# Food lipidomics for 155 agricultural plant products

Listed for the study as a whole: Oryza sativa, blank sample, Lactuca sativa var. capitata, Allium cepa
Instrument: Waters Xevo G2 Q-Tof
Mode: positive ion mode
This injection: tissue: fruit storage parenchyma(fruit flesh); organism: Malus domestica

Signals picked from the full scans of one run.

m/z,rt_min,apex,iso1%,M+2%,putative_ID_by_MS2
810.594,4.38,5.8e3,-,-,
730.519,4.38,2.7e3,-,-,
812.606,4.38,1.3e3,-,-,
788.621,4.38,1.3e3,-,-,
190.957,4.38,7.7e2,-,-,
730.535,4.40,3.0e3,-,-,
735.568,4.42,7.8e2,-,-,
772.583,4.44,1.2e4,47,12,C43H82NO8P [M+H]+
962.678,4.44,4.7e3,54,-,
967.631,4.44,3.4e3,-,-,
734.569,4.44,1.7e3,43,-,
762.590,4.51,1.4e3,-,-,
810.606,4.54,8.0e2,-,-,
816.575,4.56,4.2e3,38,-,
632.525,4.57,3.1e3,52,-,
633.523,4.57,1.6e3,-,-,
802.640,4.58,1.2e3,61,-,
170.127,4.58,8.6e2,-,-,
744.552,4.62,1.1e4,44,-,
190.958,4.62,7.7e2,-,-,
786.596,4.66,5.8e4,49,12,PC 36:2; C44H84NO8P [M+H]+
711.554,4.66,2.2e3,46,-,
467.353,4.66,1.0e3,-,-,
844.655,4.66,9.4e2,-,-,
808.568,4.67,1.1e3,38,-,
537.534,4.69,1.6e4,41,5,
812.618,4.69,1.2e3,-,-,
808.584,4.69,9.9e2,44,-,
596.599,4.70,1.4e3,-,-,
812.605,4.72,1.3e3,-,-,
761.579,4.73,8.0e2,-,-,
785.579,4.77,1.0e3,-,-,
608.527,4.79,3.3e3,32,-,
838.634,4.80,3.6e3,54,23,
813.619,4.80,8.8e2,-,-,
854.601,4.80,8.3e2,-,-,
816.651,4.81,2.7e4,43,12,
634.537,4.83,1.7e4,43,-,
676.580,4.83,3.0e3,-,-,
654.600,4.83,2.4e3,60,-,
648.551,4.83,1.4e3,-,-,
662.567,4.85,1.5e3,-,-,
617.509,4.85,1.4e3,-,-,
991.707,4.87,8.5e2,-,-,
995.658,4.87,1.4e3,-,-,
801.621,4.87,8.5e2,-,-,
812.605,4.88,1.8e3,46,-,
990.698,4.88,1.5e3,-,-,
839.650,4.88,9.9e2,-,-,
1194.805,4.90,1.1e3,102,-,
812.616,4.91,1.8e3,-,-,
610.184,4.91,1.2e3,-,-,
611.179,4.91,8.5e2,-,-,
844.682,4.91,1.5e3,-,-,
612.182,4.91,1.0e3,-,-,
611.188,4.91,8.2e2,-,-,
782.567,4.92,2.4e3,49,-,
429.371,4.93,1.1e3,42,-,
800.613,4.94,2.9e3,42,-,
190.958,4.94,8.2e2,-,-,
610.171,4.94,8.0e2,-,-,
844.594,4.95,1.6e3,-,-,
147.930,4.95,1.1e3,-,-,
798.632,4.95,1.5e3,-,-,
391.283,4.96,1.4e3,-,-,
798.643,4.97,1.3e3,-,-,
812.613,4.97,1.2e3,-,-,
844.598,4.98,2.0e3,-,-,
799.643,4.99,7.7e2,-,-,
844.607,4.99,1.9e3,-,-,
789.610,4.99,8.7e2,-,-,
759.561,5.01,2.3e3,-,-,
788.613,5.01,1.5e3,-,-,
149.931,5.01,1.0e3,-,-,
845.600,5.01,1.0e3,45,-,
147.933,5.01,9.1e2,-,-,
429.374,5.02,1.2e3,-,-,
852.646,5.02,3.1e3,43,-,
830.667,5.03,1.2e4,62,12,
760.562,5.03,1.1e3,-,-,
783.566,5.03,9.4e2,-,-,
669.618,5.03,8.8e2,34,-,
709.497,5.04,9.1e2,-,-,
663.449,5.06,3.5e4,45,11,Tris(2;4-di-tert-butylphenyl)phosphate; C42H63O4P [M+H]+
680.476,5.06,7.9e3,46,-,
721.501,5.06,7.6e3,-,-,
772.580,5.06,4.0e3,71,16,
723.521,5.06,2.5e3,-,-,
575.505,5.06,1.7e3,-,-,
750.517,5.06,1.5e3,-,-,
337.276,5.06,1.5e3,-,-,
810.581,5.06,1.1e3,35,-,
773.608,5.06,1.1e3,-,-,
615.514,5.06,8.7e2,-,-,
610.537,5.08,2.1e4,40,11,DG 34:2; C37H68O5 [M+NH4]+
615.493,5.08,3.0e3,34,8,
708.507,5.08,2.2e3,-,-,
638.570,5.08,1.7e3,-,-,
1342.922,5.08,1.5e3,-,-,
796.561,5.08,1.3e3,-,-,
694.491,5.08,1.0e3,-,-,
651.573,5.08,8.4e2,-,-,
313.274,5.09,2.0e3,-,-,
170.130,5.09,1.0e3,-,-,
149.929,5.11,8.3e2,-,-,
800.624,5.13,8.1e2,-,-,
816.648,5.13,1.2e3,-,-,
565.564,5.14,1.0e4,45,9,
739.582,5.14,5.5e3,48,7,
721.576,5.14,1.2e3,-,-,
636.559,5.14,1.2e3,52,-,
623.620,5.16,1.4e3,-,-,
756.615,5.17,1.2e3,-,-,
797.631,5.17,1.0e3,-,-,
814.628,5.18,1.8e4,42,13,PC 38:2; C46H88NO8P [M+H]+
654.599,5.20,1.7e3,36,-,
783.586,5.20,9.1e2,65,-,
903.758,5.27,1.8e3,-,-,
783.577,5.27,1.0e3,-,-,
844.687,5.28,4.1e4,53,14,C48H93NO10 [M+H]+
682.632,5.28,5.1e3,45,12,
866.668,5.28,4.1e3,51,17,
787.597,5.28,8.7e2,59,-,
759.572,5.30,1.2e3,43,-,
816.648,5.30,1.3e3,-,-,
1018.740,5.31,3.2e3,73,-,
1023.693,5.33,2.2e3,74,27,
830.643,5.35,8.1e2,-,-,
787.597,5.35,8.9e2,-,-,
147.932,5.37,9.6e2,-,-,
685.202,5.37,7.7e2,60,-,
815.635,5.38,2.1e3,-,-,
840.646,5.39,1.9e3,-,-,
828.647,5.39,2.9e3,-,-,
829.637,5.40,1.5e3,-,-,
841.647,5.40,1.2e3,28,-,
391.285,5.41,1.2e3,-,-,
190.958,5.42,8.5e2,-,-,
188.958,5.42,8.4e2,-,-,
759.577,5.42,8.1e2,-,-,
848.668,5.43,1.3e3,-,-,
638.602,5.43,1.5e3,-,-,
147.930,5.44,7.9e2,-,-,
849.658,5.44,7.8e2,46,-,
828.649,5.44,4.1e3,-,-,
826.675,5.44,2.8e3,63,-,
814.629,5.45,3.1e3,-,-,
638.613,5.45,1.3e3,-,-,
639.611,5.45,9.1e2,-,-,
808.667,5.45,1.3e3,34,12,
668.618,5.45,1.2e3,54,19,
829.654,5.45,1.9e3,-,-,
149.024,5.45,9.3e2,-,-,
391.276,5.45,8.9e2,-,-,
149.932,5.46,1.4e3,-,-,
848.653,5.46,1.0e3,-,-,
709.577,5.48,2.1e3,-,-,
188.960,5.48,9.1e2,-,-,
147.929,5.49,1.0e3,-,-,
759.565,5.49,1.4e3,-,-,
858.701,5.50,6.0e3,-,-,
881.686,5.51,1.3e3,54,-,
786.591,5.51,1.0e3,-,-,
696.645,5.51,8.2e2,-,-,
859.703,5.51,3.3e3,23,-,
880.680,5.53,1.8e3,-,-,
800.616,5.55,1.8e4,42,12,PE 40:2; C45H86NO8P [M+H]+
1037.716,5.55,1.4e3,-,-,
638.573,5.56,2.6e3,65,-,
391.283,5.56,1.4e3,-,-,
638.568,5.60,1.5e3,-,-,
782.574,5.60,1.2e3,-,-,
169.134,5.62,8.6e2,-,-,
593.600,5.64,2.8e3,31,-,
170.130,5.65,8.4e2,-,-,
782.561,5.65,7.9e2,-,-,
854.686,5.66,2.5e3,-,-,
842.663,5.68,1.9e4,-,-,PC 40:2; C48H92NO8P [M+H]+
855.679,5.68,1.1e3,-,-,
682.633,5.69,3.2e3,43,-,
169.130,5.69,8.1e2,-,-,
843.666,5.71,1.1e4,31,-,
695.565,5.71,1.3e3,56,-,
469.366,5.73,9.7e2,-,-,
894.710,5.74,1.1e3,50,-,
873.695,5.75,8.2e2,-,-,
872.720,5.76,2.4e3,50,18,
814.632,5.78,3.4e3,-,-,
1046.774,5.78,2.1e3,83,20,
1051.727,5.78,1.9e3,50,-,
815.635,5.82,1.5e3,-,-,
844.665,5.87,1.8e3,-,-,
518.306,5.87,8.7e2,-,-,
759.222,5.89,7.7e2,-,-,
517.295,5.89,2.9e3,34,93,
170.129,5.89,8.5e2,-,-,
758.566,5.93,8.2e2,-,-,
1047.777,5.94,1.8e3,-,-,
666.642,5.94,1.8e3,-,-,
884.719,5.94,8.1e2,-,-,
397.385,5.95,1.4e3,-,-,
856.698,5.96,2.9e4,57,18,C53H94NO7+
1046.782,5.96,3.7e3,58,24,
861.658,5.96,3.3e3,63,18,
898.741,5.96,1.2e3,-,-,
397.380,5.96,1.1e3,-,-,
899.759,5.96,8.0e2,-,-,
170.132,6.01,1.2e3,-,-,
782.560,6.02,9.7e2,-,-,
828.645,6.03,6.3e3,53,19,
666.595,6.04,1.0e3,-,-,
666.608,6.06,1.1e3,-,-,
149.026,6.09,1.0e3,-,-,
190.959,6.09,1.1e3,-,-,
169.136,6.10,8.6e2,-,-,
782.571,6.11,7.9e2,-,-,
170.131,6.11,1.0e3,-,-,
871.573,6.15,4.3e3,59,-,
832.700,6.16,3.4e3,-,-,
856.673,6.16,1.5e3,-,-,
873.571,6.16,9.1e2,-,-,
397.383,6.16,7.9e2,-,-,
1022.779,6.17,2.8e3,51,31,
833.706,6.17,1.9e3,-,-,
834.697,6.17,7.7e2,-,-,
837.653,6.18,1.3e3,-,-,
149.933,6.18,8.8e2,-,-,
147.933,6.19,1.2e3,-,-,
758.567,6.19,8.5e2,-,-,
1022.789,6.19,1.2e3,-,-,
149.931,6.19,1.0e3,-,-,
843.657,6.20,9.3e2,-,-,
149.023,6.20,8.6e2,-,-,
833.701,6.21,1.0e3,-,-,
1048.799,6.22,3.7e3,73,-,
782.641,6.22,1.2e3,-,-,
723.589,6.22,5.1e3,47,13,
1053.755,6.22,1.1e3,-,-,
781.641,6.23,1.2e3,-,-,
740.612,6.23,9.8e2,44,-,
391.285,6.23,1.3e3,-,-,
782.652,6.24,1.3e3,-,-,
871.592,6.24,8.8e2,-,-,
1050.815,6.25,9.4e2,-,-,
169.134,6.25,8.1e2,-,-,
188.960,6.26,1.0e3,-,-,
782.673,6.26,8.9e2,-,-,
870.691,6.27,2.5e3,53,-,
842.665,6.28,2.6e3,-,-,
871.566,6.29,8.1e2,-,-,
170.131,6.29,1.1e3,-,-,
782.577,6.29,9.6e2,-,-,
871.694,6.30,1.4e3,-,-,
872.681,6.31,8.1e2,-,-,
169.135,6.33,8.7e2,-,-,
149.930,6.33,7.9e2,-,-,
170.128,6.35,8.4e2,-,-,
758.571,6.35,7.9e2,-,-,
190.956,6.39,8.0e2,-,-,
391.286,6.40,1.6e3,-,-,
1025.796,6.40,1.5e3,-,-,
832.237,6.40,9.1e2,80,79,
1024.802,6.42,2.6e3,-,-,
870.714,6.43,9.2e2,-,-,
1025.810,6.43,1.8e3,-,-,
149.933,6.44,9.5e2,-,-,
190.959,6.44,8.8e2,-,-,
842.672,6.45,1.3e3,-,-,
147.933,6.46,8.5e2,-,-,
188.959,6.47,9.7e2,-,-,
425.378,6.49,1.4e3,-,-,
170.130,6.50,9.3e2,-,-,
149.930,6.52,1.0e3,-,-,
391.283,6.53,1.5e3,-,-,
773.268,6.54,9.0e2,66,39,
735.659,6.54,8.1e2,-,-,
694.632,6.55,2.0e3,38,-,
842.665,6.55,8.3e2,-,-,
188.961,6.56,7.8e2,-,-,
149.933,6.57,1.0e3,-,-,
149.026,6.57,8.4e2,-,-,
190.958,6.58,8.1e2,-,-,
147.933,6.60,1.4e3,-,-,
169.133,6.64,9.2e2,-,-,
188.959,6.68,1.0e3,-,-,
169.132,6.71,9.3e2,-,-,
170.129,6.73,9.5e2,-,-,
149.930,6.74,7.8e2,-,-,
391.289,6.77,1.0e3,-,-,
149.023,6.80,9.7e2,-,-,
190.955,6.81,1.1e3,-,-,
391.283,6.83,1.5e3,-,-,
149.933,6.83,1.1e3,-,-,
170.131,6.85,9.2e2,-,-,
906.263,6.88,8.3e2,62,-,
847.294,6.98,1.1e3,-,-,
188.959,6.98,8.7e2,-,-,
169.136,6.99,7.8e2,-,-,
846.280,6.99,1.0e3,-,-,
846.306,7.01,9.8e2,-,-,
147.932,7.01,9.6e2,-,-,
391.283,7.03,1.4e3,-,-,
190.958,7.04,9.1e2,-,-,
169.130,7.08,7.9e2,-,-,
170.129,7.09,9.2e2,-,-,
812.656,7.11,1.0e3,69,32,
805.539,7.13,9.9e2,40,-,
716.670,7.14,1.8e3,45,-,
890.721,7.18,2.0e3,-,-,
188.958,7.18,8.0e2,-,-,
891.727,7.19,1.1e3,-,-,
149.024,7.26,8.5e2,-,-,
188.961,7.27,8.2e2,-,-,
170.129,7.28,1.1e3,-,-,
190.959,7.31,8.7e2,-,-,
391.280,7.32,1.3e3,-,-,
169.134,7.32,8.5e2,-,-,
170.129,7.37,1.0e3,-,-,
188.960,7.38,7.7e2,-,-,
391.284,7.39,1.4e3,-,-,
920.307,7.40,8.8e2,73,-,
935.789,7.42,1.2e3,-,-,
190.962,7.42,1.0e3,-,-,
962.775,7.43,1.2e3,45,-,
892.737,7.44,1.6e4,66,17,C57H98NO6+
934.781,7.44,3.7e3,-,-,
933.763,7.44,3.2e3,-,-,
1008.828,7.44,9.6e2,-,-,
920.768,7.45,1.2e3,92,22,
897.695,7.46,1.3e3,61,-,
149.931,7.51,1.2e3,-,-,
881.736,7.52,1.1e3,-,-,
536.441,7.53,1.0e3,-,-,
171.155,7.55,8.0e2,-,-,
842.721,7.56,7.7e2,-,-,
630.579,7.59,9.8e2,-,-,
868.730,7.60,1.4e3,-,-,
169.134,7.60,1.0e3,-,-,
868.738,7.61,1.7e3,61,-,
190.957,7.62,8.4e2,-,-,
868.749,7.63,1.8e3,-,-,
149.932,7.63,8.3e2,-,-,
147.933,7.66,9.2e2,-,-,
910.773,7.68,9.0e2,-,-,
899.713,7.70,4.4e3,53,21,
923.780,7.70,2.6e3,-,-,
1024.859,7.70,1.3e3,57,23,
916.690,7.70,9.1e2,56,-,
950.778,7.70,8.0e2,82,-,
894.756,7.71,8.8e4,66,21,
936.795,7.71,1.2e4,53,-,
935.784,7.71,9.7e3,-,-,
1010.843,7.71,2.6e3,59,24,
964.797,7.71,2.2e3,66,37,
908.769,7.71,2.1e3,67,-,
536.438,7.71,1.7e3,-,-,
924.795,7.71,1.1e3,-,-,
969.802,7.71,9.9e2,-,-,
922.788,7.73,4.0e3,-,-,
965.791,7.73,1.7e3,47,-,
537.444,7.74,1.0e3,-,-,
391.285,7.77,1.3e3,-,-,
857.743,7.77,1.0e3,-,-,
883.762,7.78,1.4e3,-,-,
856.736,7.78,1.2e3,-,-,
994.333,7.79,9.1e2,80,59,
921.744,7.79,4.0e3,-,-,
922.759,7.79,3.9e3,63,-,
863.692,7.80,1.5e3,69,-,
197.079,7.80,1.2e3,-,-,
880.718,7.81,1.3e4,76,-,
844.741,7.81,2.4e3,53,-,
969.595,7.81,1.8e3,68,105,
845.749,7.83,8.3e2,-,-,
857.521,7.85,2.0e3,71,19,
149.935,7.85,9.2e2,-,-,
808.713,7.85,8.1e2,-,-,
706.651,7.86,2.2e3,68,23,
856.530,7.86,1.4e3,-,-,
858.503,7.86,8.5e2,-,-,
149.931,7.86,8.6e2,-,-,
766.650,7.87,6.8e3,69,-,
855.527,7.87,1.9e3,-,-,
190.960,7.88,1.1e3,-,-,
768.722,7.90,8.2e2,-,-,
768.696,7.90,1.1e3,-,-,
870.754,7.95,1.1e4,61,20,C55H100NO6+
910.796,7.95,2.3e3,-,-,
984.831,7.95,8.1e2,-,-,
896.771,7.97,1.8e5,64,22,TG 54:6; C57H98O6 [M+NH4]+
938.809,7.97,1.8e4,54,16,
1012.857,7.97,3.5e3,60,23,
910.787,7.97,2.5e3,85,82,
967.821,7.97,2.5e3,-,-,
952.815,7.97,1.5e3,-,-,
970.809,7.97,1.1e3,-,-,
953.805,7.97,9.6e2,60,23,
1026.850,7.97,7.8e2,-,-,
937.799,7.98,1.5e4,-,-,
924.810,7.98,5.4e3,84,-,
